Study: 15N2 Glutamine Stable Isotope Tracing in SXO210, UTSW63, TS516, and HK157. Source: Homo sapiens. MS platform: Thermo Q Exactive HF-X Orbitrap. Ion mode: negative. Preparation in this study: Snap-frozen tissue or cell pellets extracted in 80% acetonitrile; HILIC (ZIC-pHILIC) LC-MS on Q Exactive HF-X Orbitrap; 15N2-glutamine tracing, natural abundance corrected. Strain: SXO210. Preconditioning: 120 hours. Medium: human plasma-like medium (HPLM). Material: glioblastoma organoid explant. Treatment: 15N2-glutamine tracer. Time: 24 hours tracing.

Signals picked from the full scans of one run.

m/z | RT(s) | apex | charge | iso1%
72.009 | 866 | 6.7e4 | - | -
96.978 | 866 | 6.1e4 | - | -
181.019 | 866 | 5.9e4 | - | -
124.004 | 866 | 5.6e4 | - | -
197.958 | 866 | 5.3e4 | - | -
99.926 | 866 | 5.0e4 | - | -
121.054 | 867 | 3.4e5 | - | -
217.003 | 867 | 1.9e5 | - | -
225.217 | 867 | 1.3e5 | - | -
240.970 | 867 | 1.1e5 | - | -
92.975 | 867 | 8.8e4 | - | -
121.040 | 867 | 7.8e4 | - | -
299.027 | 867 | 4.8e4 | - | -
94.993 | 868 | 8.4e5 | - | -
121.032 | 868 | 2.2e5 | - | -
76.970 | 868 | 1.4e5 | - | -
408.900 | 868 | 1.4e5 | - | -
484.880 | 868 | 1.2e5 | - | -
89.026 | 868 | 7.7e4 | - | -
237.125 | 868 | 7.3e4 | - | -
261.073 | 868 | 5.8e4 | - | -
200.912 | 868 | 5.4e4 | - | -
156.994 | 868 | 5.1e4 | - | -
280.958 | 870 | 4.9e4 | - | -
